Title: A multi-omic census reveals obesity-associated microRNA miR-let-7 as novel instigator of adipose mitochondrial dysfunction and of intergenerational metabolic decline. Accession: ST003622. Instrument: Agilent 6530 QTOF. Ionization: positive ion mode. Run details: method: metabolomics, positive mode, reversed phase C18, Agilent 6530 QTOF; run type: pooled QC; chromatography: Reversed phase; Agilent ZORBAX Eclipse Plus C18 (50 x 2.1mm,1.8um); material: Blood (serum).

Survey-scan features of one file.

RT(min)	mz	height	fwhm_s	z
5.36	116.9759	8.3e2	30	-
5.36	130.0082	8.0e2	39	-
5.36	109.0769	6.1e2	30	-
5.36	72.9389	6.0e2	23	-
5.40	263.0768	1.3e3	18	-
5.40	59.0633	4.1e2	11	-
5.44	217.1026	5.1e2	11	-
5.46	484.2067	1.2e3	6	-
5.46	113.9631	6.9e2	11	-
5.50	159.0228	8.5e2	18	-
5.50	131.9308	5.1e2	30	-
5.54	389.2512	1.9e3	12	-
5.54	119.0835	8.7e2	13	-
5.62	110.0108	1.3e3	51	-
5.62	84.9602	1.0e3	58	-
5.66	549.2128	1.5e3	53	-
5.66	495.2242	8.5e2	14	-
5.66	139.9635	5.9e2	34	-
5.66	109.9450	5.8e2	31	-
5.70	355.2617	1.9e3	11	-
5.70	122.9644	1.4e3	51	-
5.70	151.0350	1.0e3	59	-
5.74	81.9378	1.5e3	51	-
5.74	349.1897	1.3e3	15	-
5.74	195.9937	1.3e3	51	-
5.74	68.9936	1.2e3	31	-
5.74	255.1575	1.1e3	12	-
5.74	528.2333	5.7e2	24	-
5.78	108.9610	5.5e2	22	-
5.78	124.9634	3.9e2	26	-
5.82	167.0131	1.9e3	41	-
5.82	289.2863	9.8e2	5	-
5.82	239.1512	7.0e2	8	-
5.82	172.0945	6.4e2	17	-
5.82	137.9662	5.6e2	4	-
5.82	149.9888	4.6e2	16	-
5.84	185.1152	1.5e3	18	-
5.84	111.0776	8.4e2	3	-
5.84	546.3494	7.8e2	20	-
5.84	87.5101	5.6e2	10	-
5.85	235.1297	1.8e3	5	-
5.85	342.3359	1.8e3	1	-
5.85	483.2048	1.7e3	30	-
5.85	230.1718	1.4e3	6	-
5.85	279.1541	1.2e3	11	-
5.85	318.2672	1.0e3	6	-
5.85	205.1492	8.7e2	12	-
5.85	229.0432	6.6e2	6	-
5.85	395.1498	1.3e3	7	-
5.85	335.2050	9.8e2	6	-
5.85	159.9684	8.8e2	28	-
5.85	354.2449	6.5e2	12	-
5.85	96.9617	5.5e2	19	-
5.85	224.9849	5.2e2	8	-
5.85	81.0715	4.5e2	4	-
5.85	720.3636	4.3e2	11	-
5.85	180.9887	3.8e2	15	-
5.86	61.0083	1.6e3	39	-
5.86	356.3515	1.6e3	3	-
5.86	88.5101	7.1e2	30	-
5.86	306.1656	5.9e2	10	-
5.86	99.9691	5.1e2	17	-
5.86	211.1292	4.7e2	10	-
5.86	194.1280	9.8e2	10	-
5.86	154.9701	9.6e2	42	-
5.86	550.2420	5.0e2	10	-
5.86	98.0590	4.8e2	6	-
5.86	179.1278	4.7e2	9	-
5.86	511.2321	4.0e2	12	-
5.89	242.2835	1.8e3	6	-
5.89	132.1009	1.5e3	44	-
5.89	154.9665	1.3e3	42	-
5.89	318.1689	1.1e3	10	-
5.89	402.1935	9.3e2	10	-
5.89	215.1306	8.7e2	9	-
5.89	443.2194	7.1e2	12	-
5.89	146.0795	5.8e2	21	-
5.91	217.1061	1.4e3	20	-
5.91	452.2066	1.3e3	10	-
5.91	116.0707	1.1e3	65	-
5.91	377.2267	9.7e2	15	-
5.91	172.9577	9.2e2	51	-
5.91	111.0180	5.4e2	10	-
5.95	223.9883	1.9e3	37	-
5.95	275.1463	1.5e3	16	-
5.95	312.3233	7.9e2	12	-
5.99	417.1602	9.8e2	14	-
5.99	239.1546	9.0e2	10	-
5.99	347.2093	8.8e2	16	-
5.99	338.1682	8.3e2	10	-
5.99	435.2302	6.4e2	21	-
5.99	140.9604	6.0e2	48	-
5.99	229.0378	5.8e2	11	-
5.99	413.2308	5.5e2	17	-
6.01	237.1472	1.5e3	12	-
6.01	140.9645	7.1e2	23	-
6.05	223.9908	1.8e3	12	-
6.05	115.0787	5.7e2	34	-
6.09	632.3151	6.9e2	33	-
6.09	108.0785	5.2e2	30	-
6.13	309.2031	1.5e3	14	-
6.13	546.3552	9.1e2	25	-
6.13	144.0348	7.5e2	46	-
6.13	91.0084	5.7e2	17	-
6.17	352.2149	6.9e2	11	-
6.17	122.1421	6.2e2	14	-
6.17	387.2270	5.6e2	18	-
6.21	195.1293	1.3e3	23	-
6.21	159.0263	9.1e2	16	-
6.21	426.3006	7.9e2	18	-
6.21	461.2133	5.6e2	14	-
6.21	638.2881	3.8e2	11	-
6.25	110.0081	7.1e2	11	-
6.25	152.0222	6.5e2	16	-
6.29	197.1531	1.3e3	16	-
6.29	425.2223	1.2e3	24	-
6.29	497.2340	1.1e3	14	-
6.29	104.0367	6.6e2	22	-
6.31	217.1049	1.8e3	10	-
6.31	263.0762	1.6e3	43	-
6.31	295.2185	1.1e3	14	-
6.31	593.2445	8.0e2	13	-
6.31	335.2142	1.8e3	30	-
6.31	407.2168	1.4e3	11	-
6.31	274.1994	1.3e3	8	-
6.31	173.0798	1.2e3	53	-
6.31	249.1090	1.2e3	25	-
6.31	563.3729	1.0e3	8	-
6.31	694.1448	9.1e2	13	-
6.31	186.9783	7.5e2	50	-
6.31	313.2327	6.2e2	13	-
6.31	144.0321	5.5e2	10	-
6.32	307.1838	1.1e3	30	-
6.32	259.1320	1.1e3	10	-
6.32	311.2059	1.0e3	6	-
6.32	577.2799	8.3e2	6	-
6.32	281.2380	6.3e2	23	-
6.36	147.0742	1.6e3	35	-
6.36	470.3166	7.4e2	7	-
6.36	117.1033	5.5e2	14	-
6.36	157.1063	5.2e2	20	-
6.38	304.1743	1.7e3	11	-
6.38	156.0429	1.5e3	56	-
6.38	116.1049	8.7e2	39	-
6.38	304.3023	8.5e2	14	-
6.38	525.3750	7.3e2	36	-
6.38	150.1130	7.1e2	30	-
6.42	471.1712	1.2e3	9	-
6.42	156.1190	1.0e3	7	-
6.43	178.1223	1.9e3	51	-
6.43	438.3392	1.6e3	9	-
6.43	145.1136	1.5e3	9	-
6.43	482.2205	1.3e3	9	-
6.43	659.4673	1.1e3	5	-
6.43	244.1830	8.9e2	16	-
6.43	229.2691	7.3e2	8	-
6.43	179.1208	5.5e2	17	-
6.43	717.1254	4.6e2	23	-
6.43	113.0610	9.4e2	34	-
6.47	239.1546	9.4e2	26	-
6.47	490.2880	9.2e2	14	-
6.47	221.1532	7.7e2	8	-
6.47	432.2500	7.4e2	12	-
6.51	341.3541	1.0e3	19	-
6.51	748.4278	8.0e2	19	-
6.55	309.2019	9.0e2	11	-
6.55	294.1754	8.6e2	15	-
6.59	509.2746	1.1e3	23	-
6.59	437.2472	1.1e3	11	-
6.59	716.1246	1.1e3	77	-
6.59	304.1808	1.0e3	23	-
6.59	279.1516	7.8e2	13	-
6.63	806.4693	1.8e3	8	-
6.63	503.3086	1.7e3	13	-
6.63	153.1263	1.7e3	13	-
6.63	413.2755	1.3e3	32	-
6.63	200.2356	8.1e2	16	-
6.63	343.2924	5.6e2	24	-
6.67	135.1166	1.8e3	8	-
6.67	328.2449	1.2e3	11	-
6.67	688.3969	5.2e2	13	-
6.69	486.4237	1.2e3	16	-
6.69	127.0755	1.1e3	20	-
6.69	102.0849	1.0e3	20	-
6.73	281.2471	1.4e3	24	-
6.73	151.0988	1.2e3	18	-
6.73	586.4148	1.1e3	15	-
6.73	171.0692	8.7e2	23	-
6.73	716.1166	7.3e2	27	-
6.77	1034.7524	1.9e3	11	-
6.77	321.2381	1.9e3	13	-
6.77	746.4405	1.7e3	7	-
6.77	172.0954	1.3e3	45	-
6.77	429.2669	1.1e3	27	-
6.77	294.1865	9.5e2	23	-
6.77	464.3686	7.9e2	32	-
6.77	388.2599	6.2e2	16	-
6.81	411.2503	1.8e3	41	-
6.81	195.1296	1.5e3	26	-
6.81	173.0809	1.4e3	12	-
6.81	731.6002	9.9e2	36	-
6.81	901.4489	9.1e2	18	-
6.81	395.1534	7.2e2	9	-
6.85	422.3235	1.9e3	9	-
6.85	543.2313	1.9e3	13	-
6.85	341.2732	1.4e3	15	-
6.85	379.2571	1.2e3	29	-
6.85	90.9354	1.2e3	92	-
6.85	482.2223	1.0e3	16	-
6.85	353.3410	8.6e2	16	-
6.85	216.9251	7.6e2	19	-
6.85	414.2607	6.9e2	14	-
6.89	341.3596	1.2e3	15	-
6.89	370.2453	6.5e2	29	-
6.89	637.2872	5.9e2	9	-
6.89	289.1725	5.8e2	19	-
6.91	923.5441	1.3e3	8	-
6.91	405.2930	1.3e3	12	-
6.91	104.0384	1.2e3	17	-
6.91	171.0729	1.2e3	9	-
6.91	396.2640	1.0e3	8	-
6.91	456.3052	9.5e2	9	-
6.91	194.1424	8.7e2	26	-
6.91	104.0658	8.4e2	33	-
6.91	342.2886	8.3e2	12	-
6.91	179.1274	7.0e2	27	-
6.92	273.1673	1.5e3	16	-
6.92	339.2624	1.3e3	7	-
6.92	229.2733	1.3e3	16	-
6.92	340.2797	9.8e2	5	-
6.92	366.2823	8.1e2	5	-
6.92	62.9301	6.4e2	11	-
6.92	973.5783	6.0e2	3	-
6.92	353.2409	1.8e3	21	-
6.92	355.2763	1.6e3	4	-
6.92	459.2761	1.5e3	26	-
6.92	116.1069	1.4e3	73	-
6.92	147.1134	1.3e3	46	-
6.92	734.5639	1.0e3	29	-
6.92	328.3788	9.3e2	10	-
6.92	452.2028	9.1e2	32	-
6.92	177.1156	8.9e2	12	-
6.92	833.3980	7.4e2	2	-
6.92	392.2916	6.8e2	6	-
6.92	567.3038	6.0e2	7	-
6.92	1018.7532	5.8e2	4	-
6.92	228.1357	5.4e2	1	-
6.93	329.1969	1.0e3	5	-
6.93	460.2776	8.5e2	8	-
6.93	1021.7784	6.9e2	16	-
6.93	873.6189	5.1e2	31	-
6.93	353.2473	1.8e3	3	-
6.93	644.4590	1.7e3	9	-
6.93	409.2251	1.6e3	16	-
6.93	761.5865	7.1e2	21	-
6.93	663.4253	6.8e2	3	-
6.93	864.5224	5.4e2	2	-
6.93	811.4282	5.2e2	10	-
6.94	487.1716	1.3e3	23	-
6.94	80.9475	1.2e3	70	-
6.94	397.2439	1.0e3	17	-
6.94	471.2798	1.0e3	5	-
6.94	356.3426	9.8e2	8	-
6.94	150.1131	9.4e2	14	-
6.94	508.3239	7.1e2	3	-
6.94	561.2287	6.9e2	2	-
6.94	105.0436	6.4e2	27	-
6.94	378.1584	5.9e2	2	-
6.94	788.6051	5.4e2	6	-
6.94	261.1304	1.7e3	21	-
6.94	426.3164	1.6e3	25	-
6.94	411.2574	1.4e3	14	-
6.94	732.5526	1.1e3	15	-
6.94	288.1813	1.0e3	46	-
6.94	758.5647	9.8e2	60	-
6.94	456.3112	9.5e2	7	-
6.94	381.1817	7.0e2	9	-
6.94	924.5711	5.9e2	4	-
6.95	238.1786	1.6e3	21	-
6.95	271.1564	1.4e3	61	-
6.95	429.2678	1.4e3	6	-
6.95	434.1984	1.2e3	34	-
6.95	281.2437	1.1e3	24	-
6.95	205.1434	1.0e3	6	-
6.95	316.2455	1.0e3	6	-
6.95	439.2823	9.9e2	6	-
6.95	320.2274	1.1e3	19	-
6.95	746.4476	5.8e2	20	-
6.95	433.4981	5.4e2	4	-
6.98	162.9071	1.6e3	43	-
6.98	737.4847	6.3e2	5	-
6.98	679.4539	5.6e2	18	-
7.00	337.1601	1.4e3	57	-
7.00	547.3512	1.2e3	13	-
7.00	760.5799	1.1e3	50	-
7.00	242.9236	8.2e2	17	-
7.00	500.3809	6.6e2	10	-
7.00	370.2571	5.8e2	9	-
7.04	238.1814	1.9e3	41	-
7.04	980.5890	1.8e3	17	-
7.04	1020.7671	1.6e3	16	-
7.04	91.5053	1.5e3	43	-
7.04	173.0809	1.4e3	15	-
7.04	425.2144	9.3e2	22	-
7.04	104.9592	8.8e2	59	-
7.08	304.1772	7.5e2	72	-
7.08	985.7222	4.8e2	13	-
7.12	1013.6736	1.1e3	34	1
7.12	159.0259	9.7e2	36	-
7.12	723.4996	8.2e2	23	-
7.12	460.2729	7.6e2	13	-
7.12	702.4950	7.5e2	18	-
7.12	577.3345	7.3e2	16	-
7.12	439.2753	6.6e2	13	-
7.16	618.2482	1.3e3	15	-
7.16	448.3416	1.1e3	16	-
7.20	329.1983	1.2e3	16	-
7.20	418.2999	1.1e3	36	-
7.20	616.4558	1.1e3	18	-
7.20	172.1026	8.8e2	16	-
7.20	432.2713	6.6e2	32	-
7.20	788.5960	6.5e2	16	-
7.24	362.3359	9.6e2	53	-
7.24	425.2963	9.1e2	20	-
7.24	288.1745	8.1e2	30	-
7.24	631.3168	7.7e2	25	-
7.24	356.3472	7.6e2	23	-
7.24	101.1538	6.0e2	27	-
7.24	1000.6995	4.6e2	18	-
7.26	327.1930	1.2e3	23	-
7.26	151.0994	8.2e2	16	-
7.26	289.1615	5.1e2	18	-
7.30	99.9693	1.7e3	55	-
7.30	108.0794	1.2e3	66	-
7.30	140.9949	1.2e3	39	-
7.30	131.1621	1.1e3	69	-
7.30	791.5534	8.3e2	12	-
7.30	92.9341	7.5e2	34	-
7.30	475.2970	6.2e2	27	-
7.30	326.8746	6.0e2	20	-
7.30	412.2798	5.5e2	20	-
7.34	239.1508	1.6e3	23	-
7.34	560.3657	9.4e2	37	-
7.34	101.9641	7.4e2	40	-
7.34	423.3056	7.3e2	13	-
7.34	679.4669	7.3e2	11	-
7.38	978.6060	1.8e3	9	-
7.38	229.2706	1.6e3	60	-
7.38	978.7580	8.0e2	27	-
7.38	960.9684	7.2e2	35	-
7.38	558.4068	7.1e2	28	-
7.42	294.1791	1.7e3	33	-
7.42	407.2080	1.7e3	63	-
7.42	570.5941	1.5e3	9	-
7.42	297.2402	1.2e3	25	-
7.42	104.1898	1.2e3	19	-
7.42	369.2399	9.4e2	23	-
7.42	747.5364	9.4e2	14	2
7.42	270.3107	8.8e2	62	-
7.42	969.7326	7.3e2	31	-
7.42	984.7124	6.0e2	30	-
7.45	298.3460	1.6e3	63	-
7.45	899.6084	1.5e3	14	-
7.45	509.2854	1.4e3	35	-
7.45	582.8645	1.1e3	12	-
7.45	107.9673	1.0e3	40	-
7.45	483.2350	8.1e2	30	-
7.45	539.3529	4.6e2	19	-
7.49	332.2093	1.2e3	42	-
7.49	481.2458	1.0e3	31	-
7.49	393.2911	9.9e2	21	-
7.49	421.5444	9.3e2	21	-
7.49	392.2846	7.9e2	17	-
7.49	401.2458	6.9e2	9	-
7.49	964.7802	6.4e2	9	-
7.53	257.3051	1.9e3	19	-
7.53	725.5255	1.5e3	19	2
7.53	787.4716	1.4e3	21	-
7.53	486.2008	8.6e2	25	-
7.53	171.0678	6.2e2	21	-
7.53	979.7578	6.2e2	17	-
7.57	426.3118	1.5e3	39	-
7.57	1036.6488	1.4e3	9	-
7.57	703.5061	1.2e3	21	2
7.57	147.1103	9.0e2	39	-
7.57	256.1809	8.7e2	17	-
7.57	500.3648	8.4e2	19	-
7.57	706.4869	7.8e2	17	-
7.57	436.2476	7.3e2	19	-
7.57	194.1490	7.2e2	19	-
7.57	230.2468	6.4e2	21	-
7.57	104.0666	6.3e2	14	-
7.61	551.3569	1.9e3	17	-
7.61	159.0244	1.9e3	56	-
7.61	339.2742	1.7e3	19	-
7.61	716.1250	1.3e3	72	1
7.61	424.3563	1.2e3	28	-
7.61	337.1667	1.1e3	41	-
7.61	315.1752	8.3e2	32	-
7.61	150.1132	7.9e2	41	-
